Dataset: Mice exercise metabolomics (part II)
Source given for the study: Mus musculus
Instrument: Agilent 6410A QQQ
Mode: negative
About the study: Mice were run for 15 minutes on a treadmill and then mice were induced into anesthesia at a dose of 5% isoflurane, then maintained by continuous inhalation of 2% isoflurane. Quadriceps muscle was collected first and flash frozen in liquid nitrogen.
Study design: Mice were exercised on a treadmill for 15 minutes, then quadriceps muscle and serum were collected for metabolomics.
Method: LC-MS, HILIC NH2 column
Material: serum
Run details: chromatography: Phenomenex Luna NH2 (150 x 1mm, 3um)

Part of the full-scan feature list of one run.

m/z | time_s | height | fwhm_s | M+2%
259.921 | 178 | 8.1e2 | 45 | -
121.030 | 180 | 1.3e3 | 94 | -
473.282 | 180 | 1.2e3 | 8 | -
241.218 | 180 | 1.1e3 | 40 | -
344.980 | 180 | 7.6e2 | 21 | -
330.920 | 181 | 2.1e3 | 71 | -
544.967 | 181 | 1.2e3 | 31 | -
345.089 | 181 | 1.1e3 | 16 | -
480.970 | 181 | 8.9e2 | 9 | -
365.032 | 182 | 1.2e3 | 31 | -
230.987 | 183 | 1.7e3 | 50 | -
234.925 | 183 | 7.3e2 | 42 | -
250.040 | 184 | 1.1e3 | 64 | -
430.976 | 184 | 9.2e2 | 31 | -
794.951 | 185 | 8.7e2 | 64 | -
418.080 | 185 | 7.7e2 | 20 | -
162.840 | 186 | 1.3e3 | 115 | -
494.971 | 187 | 1.0e3 | 29 | -
130.992 | 188 | 1.6e3 | 10 | -
329.094 | 188 | 1.2e3 | 19 | -
326.033 | 189 | 9.3e2 | 29 | -
288.910 | 190 | 1.4e3 | 68 | -
276.049 | 190 | 7.9e2 | 16 | -
388.815 | 190 | 7.2e2 | 6 | -
246.051 | 192 | 1.6e3 | 14 | -
293.179 | 193 | 2.1e3 | 10 | -
225.080 | 193 | 1.2e3 | 45 | -
444.975 | 194 | 1.0e3 | 37 | -
172.037 | 194 | 8.4e2 | 14 | -
233.925 | 194 | 8.4e2 | 25 | -
329.098 | 195 | 1.1e3 | 14 | -
365.032 | 196 | 1.3e3 | 18 | -
250.144 | 196 | 1.2e3 | 7 | -
192.069 | 196 | 7.3e2 | 37 | -
339.200 | 198 | 1.2e3 | 9 | -
367.360 | 198 | 7.3e2 | 11 | -
330.083 | 199 | 9.3e2 | 55 | -
394.976 | 200 | 9.9e2 | 129 | -
271.158 | 200 | 8.2e2 | 42 | -
417.071 | 204 | 2.1e3 | 10 | -
288.071 | 204 | 7.5e2 | 39 | -
211.064 | 205 | 9.9e2 | 14 | -
344.980 | 205 | 7.4e2 | 8 | -
339.327 | 206 | 1.8e3 | 10 | -
329.094 | 206 | 1.1e3 | 25 | -
136.892 | 206 | 1.1e3 | 150 | -
194.988 | 206 | 9.0e2 | 47 | -
314.905 | 208 | 8.3e2 | 34 | -
428.130 | 208 | 7.5e2 | 21 | -
331.098 | 209 | 9.2e2 | 15 | -
173.958 | 211 | 7.8e2 | 14 | -
271.086 | 213 | 1.5e3 | 89 | -
332.917 | 213 | 1.3e3 | 93 | -
365.031 | 213 | 9.9e2 | 25 | -
314.908 | 213 | 9.4e2 | 14 | -
316.066 | 213 | 9.0e2 | 30 | -
297.153 | 214 | 1.5e3 | 9 | -
261.129 | 214 | 8.9e2 | 9 | -
230.987 | 215 | 2.0e3 | 43 | -
245.186 | 216 | 7.3e2 | 11 | -
444.977 | 217 | 9.1e2 | 45 | -
265.149 | 218 | 9.3e2 | 25 | -
331.099 | 218 | 9.0e2 | 17 | -
288.070 | 219 | 1.0e3 | 14 | -
427.133 | 219 | 1.0e3 | 12 | -
141.018 | 220 | 1.9e3 | 182 | -
235.182 | 220 | 1.2e3 | 126 | -
391.018 | 221 | 2.1e3 | 52 | -
297.280 | 221 | 1.3e3 | 14 | -
880.030 | 221 | 8.6e2 | 18 | -
276.048 | 221 | 8.3e2 | 11 | -
330.976 | 223 | 1.3e3 | 53 | -
418.077 | 223 | 8.7e2 | 41 | -
649.081 | 223 | 7.2e2 | 8 | -
325.022 | 224 | 1.6e3 | 47 | -
365.269 | 224 | 8.5e2 | 7 | -
443.143 | 226 | 1.5e3 | 56 | -
280.984 | 226 | 1.4e3 | 64 | -
319.240 | 226 | 1.0e3 | 10 | -
262.062 | 226 | 8.7e2 | 23 | -
312.046 | 228 | 9.9e2 | 25 | -
199.808 | 228 | 9.0e2 | 8 | -
288.066 | 228 | 8.1e2 | 11 | -
89.025 | 229 | 1.1e3 | 35 | -
171.102 | 229 | 8.3e2 | 16 | -
430.128 | 230 | 7.8e2 | 20 | -
101.025 | 231 | 1.4e3 | 49 | -
427.128 | 231 | 1.3e3 | 27 | -
329.092 | 231 | 1.1e3 | 10 | -
281.253 | 231 | 8.3e2 | 15 | -
649.071 | 231 | 7.5e2 | 12 | -
195.036 | 231 | 7.5e2 | 8 | -
344.982 | 232 | 7.8e2 | 53 | -
250.045 | 233 | 9.2e2 | 15 | -
271.154 | 233 | 9.1e2 | 23 | -
281.249 | 233 | 8.7e2 | 24 | -
261.131 | 233 | 7.7e2 | 8 | -
430.974 | 235 | 8.8e2 | 33 | -
242.078 | 236 | 1.3e3 | 10 | -
326.029 | 236 | 1.0e3 | 13 | -
330.084 | 236 | 9.4e2 | 19 | -
276.053 | 236 | 8.1e2 | 33 | -
429.126 | 237 | 2.2e3 | 54 | -
262.065 | 237 | 1.1e3 | 18 | -
174.955 | 237 | 7.2e2 | 7 | -
194.987 | 239 | 9.6e2 | 19 | -
390.024 | 239 | 7.6e2 | 43 | -
211.066 | 241 | 1.3e3 | 81 | -
135.972 | 241 | 7.7e2 | 24 | -
314.910 | 242 | 8.3e2 | 7 | -
330.973 | 243 | 1.0e3 | 9 | -
312.048 | 243 | 9.2e2 | 9 | -
297.247 | 243 | 8.1e2 | 7 | -
233.923 | 243 | 7.3e2 | 20 | -
280.982 | 244 | 1.2e3 | 9 | -
285.267 | 244 | 7.7e2 | 18 | -
967.997 | 244 | 7.3e2 | 14 | -
329.095 | 245 | 1.4e3 | 103 | -
192.071 | 245 | 7.3e2 | 9 | -
286.103 | 246 | 1.1e3 | 85 | -
199.804 | 246 | 9.9e2 | 13 | -
271.158 | 246 | 7.7e2 | 18 | -
280.986 | 248 | 1.3e3 | 35 | -
250.042 | 248 | 1.2e3 | 20 | -
326.029 | 248 | 1.1e3 | 11 | -
180.990 | 249 | 1.7e3 | 62 | -
225.082 | 249 | 1.3e3 | 38 | -
494.971 | 251 | 9.9e2 | 140 | -
297.247 | 252 | 1.0e3 | 7 | -
177.044 | 253 | 1.4e3 | 23 | -
341.036 | 255 | 7.3e2 | 11 | -
644.960 | 256 | 9.0e2 | 58 | -
744.946 | 257 | 8.3e2 | 7 | -
280.985 | 258 | 1.2e3 | 80 | -
332.917 | 259 | 9.4e2 | 57 | -
250.983 | 259 | 8.5e2 | 10 | -
325.020 | 261 | 1.8e3 | 47 | -
276.050 | 261 | 8.7e2 | 30 | -
288.911 | 262 | 1.4e3 | 26 | -
331.102 | 262 | 8.9e2 | 11 | -
347.096 | 264 | 8.3e2 | 9 | -
174.957 | 266 | 8.9e2 | 35 | -
271.085 | 267 | 1.7e3 | 11 | -
177.042 | 267 | 1.4e3 | 109 | -
233.923 | 267 | 9.5e2 | 14 | -
806.982 | 267 | 8.6e2 | 14 | -
330.083 | 269 | 1.2e3 | 87 | -
330.919 | 270 | 1.8e3 | 69 | -
341.038 | 270 | 7.8e2 | 11 | -
285.049 | 270 | 7.5e2 | 9 | -
271.154 | 271 | 7.8e2 | 12 | -
325.025 | 272 | 2.0e3 | 17 | -
251.041 | 272 | 9.1e2 | 9 | -
190.015 | 272 | 7.9e2 | 21 | -
250.980 | 272 | 7.8e2 | 44 | -
339.035 | 273 | 1.6e3 | 167 | -
365.032 | 273 | 1.0e3 | 56 | -
225.079 | 273 | 1.0e3 | 18 | -
326.028 | 273 | 9.9e2 | 22 | -
644.959 | 273 | 9.2e2 | 32 | -
234.923 | 273 | 8.5e2 | 12 | -
257.926 | 273 | 7.3e2 | 43 | -
253.015 | 274 | 8.1e2 | 13 | -
287.915 | 274 | 7.8e2 | 10 | -
173.956 | 274 | 7.3e2 | 5 | -
330.972 | 275 | 1.0e3 | 11 | -
271.159 | 275 | 7.7e2 | 8 | -
195.036 | 276 | 8.1e2 | 23 | -
136.938 | 278 | 1.0e3 | 55 | -
347.092 | 278 | 8.5e2 | 22 | -
331.102 | 279 | 1.0e3 | 16 | -
288.911 | 280 | 1.6e3 | 37 | -
262.062 | 280 | 1.1e3 | 50 | -
269.245 | 280 | 7.2e2 | 15 | -
261.131 | 281 | 8.8e2 | 6 | -
246.051 | 283 | 8.3e2 | 13 | -
430.974 | 284 | 8.6e2 | 30 | -
180.994 | 285 | 1.2e3 | 11 | -
418.076 | 285 | 7.2e2 | 7 | -
288.068 | 286 | 9.9e2 | 53 | -
251.036 | 286 | 7.4e2 | 13 | -
275.107 | 286 | 7.3e2 | 7 | -
314.906 | 287 | 1.1e3 | 48 | -
211.062 | 287 | 9.0e2 | 8 | -
327.024 | 287 | 8.7e2 | 28 | -
330.973 | 288 | 1.2e3 | 9 | -
331.924 | 288 | 7.2e2 | 12 | -
265.151 | 290 | 1.1e3 | 12 | -
345.090 | 291 | 2.0e3 | 148 | -
326.032 | 291 | 1.1e3 | 29 | -
286.105 | 293 | 9.8e2 | 77 | -
250.982 | 293 | 9.7e2 | 27 | -
325.020 | 294 | 1.6e3 | 26 | -
209.070 | 294 | 1.5e3 | 40 | -
284.271 | 294 | 8.6e2 | 4 | -
297.188 | 294 | 8.2e2 | 12 | -
480.974 | 294 | 8.0e2 | 32 | -
356.997 | 294 | 7.2e2 | 9 | -
250.039 | 295 | 1.3e3 | 12 | -
225.082 | 295 | 1.1e3 | 27 | -
211.065 | 295 | 1.0e3 | 55 | -
275.109 | 295 | 7.7e2 | 4 | -
336.897 | 296 | 9.5e2 | 10 | -
297.032 | 296 | 7.5e2 | 6 | -
244.987 | 297 | 7.6e2 | 58 | -
388.823 | 298 | 7.8e2 | 39 | -
418.078 | 298 | 7.3e2 | 11 | -
271.087 | 299 | 1.6e3 | 59 | -
271.160 | 299 | 9.3e2 | 12 | -
195.037 | 300 | 1.0e3 | 26 | -
327.017 | 300 | 7.9e2 | 8 | -
185.157 | 300 | 7.5e2 | 9 | -
388.133 | 301 | 8.7e2 | 82 | -
341.032 | 301 | 8.2e2 | 11 | -
194.991 | 301 | 7.6e2 | 9 | -
194.058 | 303 | 7.2e2 | 14 | -
331.103 | 304 | 1.1e3 | 9 | -
251.040 | 304 | 8.9e2 | 14 | -
120.039 | 304 | 7.5e2 | 17 | -
271.155 | 305 | 9.5e2 | 17 | -
234.005 | 305 | 8.4e2 | 80 | -
241.219 | 306 | 1.2e3 | 45 | -
233.927 | 306 | 9.1e2 | 68 | -
288.912 | 307 | 1.6e3 | 29 | -
336.901 | 307 | 1.1e3 | 29 | -
265.149 | 307 | 8.3e2 | 31 | -
227.203 | 309 | 1.4e3 | 26 | -
332.915 | 309 | 1.0e3 | 7 | -
284.269 | 309 | 9.8e2 | 24 | -
880.022 | 309 | 9.8e2 | 141 | -
121.031 | 310 | 1.3e3 | 98 | -
347.092 | 310 | 9.3e2 | 29 | -
245.044 | 311 | 1.4e3 | 16 | -
314.908 | 312 | 9.6e2 | 26 | -
330.977 | 313 | 1.5e3 | 85 | -
332.920 | 313 | 9.8e2 | 12 | -
330.921 | 314 | 1.8e3 | 18 | -
172.833 | 314 | 9.3e2 | 17 | -
968.002 | 314 | 7.4e2 | 45 | -
177.042 | 315 | 1.3e3 | 27 | -
261.131 | 315 | 1.1e3 | 13 | -
276.053 | 315 | 9.8e2 | 27 | -
313.184 | 317 | 9.4e2 | 18 | -
331.103 | 317 | 9.1e2 | 14 | -
365.030 | 317 | 7.8e2 | 8 | -
312.909 | 318 | 2.1e3 | 143 | -
341.037 | 318 | 8.9e2 | 32 | -
388.131 | 318 | 7.6e2 | 11 | -
209.936 | 319 | 1.2e3 | 110 | -
277.053 | 319 | 8.4e2 | 22 | -
271.089 | 320 | 1.4e3 | 16 | -
211.067 | 320 | 1.1e3 | 22 | -
185.156 | 320 | 9.1e2 | 22 | -
288.070 | 320 | 8.8e2 | 24 | -
251.039 | 320 | 7.5e2 | 9 | -
235.183 | 321 | 1.0e3 | 21 | -
326.033 | 323 | 1.0e3 | 25 | -
649.079 | 323 | 7.3e2 | 12 | -
256.237 | 324 | 1.6e3 | 21 | -
234.924 | 324 | 9.4e2 | 44 | -
389.122 | 324 | 7.2e2 | 16 | -
325.022 | 325 | 1.9e3 | 33 | -
138.021 | 325 | 8.2e2 | 28 | -
130.994 | 326 | 2.1e3 | 98 | -
180.997 | 326 | 1.4e3 | 8 | -
135.971 | 327 | 8.2e2 | 7 | -
380.974 | 327 | 7.7e2 | 10 | -
233.923 | 327 | 7.2e2 | 8 | -
314.907 | 328 | 1.0e3 | 10 | -
194.987 | 328 | 7.4e2 | 8 | -
209.934 | 329 | 1.0e3 | 5 | -
195.036 | 329 | 8.6e2 | 16 | -
177.048 | 332 | 1.1e3 | 8 | -
444.988 | 332 | 8.9e2 | 10 | -
241.224 | 332 | 8.3e2 | 5 | -
225.084 | 332 | 8.2e2 | 10 | -
347.099 | 332 | 7.9e2 | 19 | -
263.063 | 333 | 2.2e3 | 5 | -
197.816 | 333 | 2.0e3 | 5 | -
119.030 | 333 | 1.4e3 | 4 | -
316.070 | 333 | 9.3e2 | 8 | -
194.995 | 333 | 8.1e2 | 5 | -
288.072 | 333 | 7.5e2 | 23 | -
330.927 | 334 | 1.5e3 | 5 | -
131.000 | 334 | 1.5e3 | 5 | -
276.064 | 334 | 8.9e2 | 5 | -
336.905 | 334 | 8.8e2 | 5 | -
271.171 | 334 | 8.4e2 | 5 | -
351.234 | 334 | 7.3e2 | 7 | -
227.211 | 335 | 1.4e3 | 4 | -
209.075 | 336 | 1.2e3 | 9 | -
331.921 | 338 | 7.3e2 | 55 | -
325.022 | 339 | 1.9e3 | 20 | -
326.030 | 339 | 1.4e3 | 9 | -
330.085 | 339 | 8.5e2 | 7 | -
194.988 | 339 | 8.3e2 | 19 | -
230.987 | 340 | 1.7e3 | 54 | -
329.096 | 340 | 1.2e3 | 15 | -
380.975 | 340 | 9.1e2 | 17 | -
444.980 | 340 | 8.6e2 | 18 | -
177.043 | 341 | 1.4e3 | 35 | -
209.935 | 341 | 1.2e3 | 38 | -
286.104 | 341 | 8.7e2 | 21 | -
327.026 | 341 | 8.5e2 | 21 | -
330.972 | 342 | 9.9e2 | 12 | -
262.063 | 342 | 9.5e2 | 19 | -
234.926 | 342 | 9.3e2 | 8 | -
233.005 | 342 | 9.2e2 | 11 | -
265.151 | 345 | 7.3e2 | 9 | -
180.992 | 346 | 1.6e3 | 54 | -
173.958 | 346 | 7.5e2 | 20 | -
339.037 | 347 | 1.4e3 | 16 | -
276.051 | 347 | 1.3e3 | 22 | -
275.109 | 347 | 8.2e2 | 14 | -
121.031 | 348 | 1.3e3 | 77 | -
326.033 | 348 | 1.1e3 | 14 | -
241.219 | 349 | 1.0e3 | 35 | -
234.006 | 349 | 1.0e3 | 36 | -
312.910 | 350 | 1.9e3 | 71 | -
162.841 | 350 | 1.1e3 | 43 | -
316.066 | 350 | 9.9e2 | 29 | -
313.909 | 350 | 7.5e2 | 32 | -
195.038 | 351 | 1.1e3 | 15 | -
331.102 | 351 | 9.5e2 | 6 | -
265.149 | 351 | 7.4e2 | 18 | -
388.131 | 352 | 7.4e2 | 11 | -
209.070 | 353 | 1.5e3 | 142 | -
250.042 | 353 | 1.2e3 | 60 | -
199.171 | 353 | 1.0e3 | 18 | -
192.070 | 353 | 7.4e2 | 62 | -
143.109 | 354 | 1.9e3 | 22 | -
276.056 | 354 | 1.1e3 | 9 | -
234.926 | 354 | 8.9e2 | 14 | -
261.135 | 354 | 8.2e2 | 8 | -
444.975 | 354 | 7.4e2 | 19 | -
135.974 | 355 | 8.8e2 | 72 | -
277.054 | 355 | 7.6e2 | 28 | -
380.980 | 356 | 7.7e2 | 11 | -
594.960 | 356 | 7.2e2 | 8 | -
209.937 | 357 | 1.3e3 | 53 | -
417.074 | 358 | 2.2e3 | 55 | -
233.923 | 358 | 8.6e2 | 8 | -
158.129 | 358 | 7.7e2 | 7 | -
347.092 | 359 | 8.4e2 | 32 | -
694.953 | 359 | 7.8e2 | 28 | -
341.036 | 360 | 8.0e2 | 32 | -
345.092 | 361 | 1.8e3 | 102 | -
257.925 | 361 | 1.1e3 | 42 | -
968.002 | 361 | 7.2e2 | 43 | -
180.994 | 362 | 1.2e3 | 9 | -
284.272 | 362 | 8.9e2 | 9 | -
276.934 | 362 | 7.7e2 | 45 | -
332.918 | 363 | 1.2e3 | 35 | -
174.958 | 364 | 1.1e3 | 18 | -
261.132 | 365 | 7.8e2 | 6 | -
331.919 | 365 | 7.2e2 | 25 | -
649.075 | 366 | 8.3e2 | 178 | -
494.968 | 366 | 7.3e2 | 12 | -
256.238 | 367 | 1.9e3 | 164 | -
327.020 | 367 | 9.1e2 | 24 | -
277.056 | 367 | 8.5e2 | 21 | -
286.104 | 367 | 8.2e2 | 8 | -
271.086 | 368 | 1.3e3 | 17 | -
276.056 | 368 | 9.4e2 | 8 | -
594.964 | 368 | 8.9e2 | 42 | -
136.893 | 369 | 1.1e3 | 32 | -
329.095 | 370 | 1.5e3 | 58 | -
327.027 | 370 | 8.7e2 | 8 | -
211.065 | 371 | 1.1e3 | 22 | -
263.059 | 373 | 2.2e3 | 12 | -
326.029 | 373 | 1.1e3 | 17 | -
177.040 | 374 | 1.2e3 | 20 | -
311.913 | 374 | 7.6e2 | 39 | -
341.033 | 374 | 7.2e2 | 13 | -
130.994 | 375 | 1.9e3 | 46 | -
794.950 | 375 | 8.1e2 | 197 | -
271.090 | 376 | 1.3e3 | 16 | -
286.106 | 376 | 9.1e2 | 10 | -
173.960 | 376 | 8.3e2 | 40 | -
288.070 | 377 | 1.0e3 | 35 | -
195.034 | 377 | 9.3e2 | 35 | -
339.035 | 378 | 1.5e3 | 55 | -
330.082 | 378 | 1.2e3 | 46 | -
235.181 | 379 | 1.1e3 | 15 | -
257.930 | 379 | 9.7e2 | 7 | -
394.973 | 379 | 8.2e2 | 6 | -
234.923 | 380 | 9.6e2 | 37 | -
326.032 | 381 | 1.0e3 | 34 | -
194.989 | 381 | 9.4e2 | 38 | -
288.911 | 382 | 1.8e3 | 90 | -
199.171 | 382 | 1.3e3 | 139 | -
275.107 | 383 | 7.5e2 | 15 | -
250.983 | 384 | 1.0e3 | 41 | -
209.934 | 385 | 1.2e3 | 11 | -
129.091 | 385 | 7.4e2 | 10 | -
330.921 | 386 | 1.9e3 | 136 | -
199.807 | 387 | 1.4e3 | 76 | -
326.028 | 387 | 1.2e3 | 10 | -
356.996 | 388 | 7.2e2 | 62 | -
234.923 | 389 | 7.4e2 | 8 | -
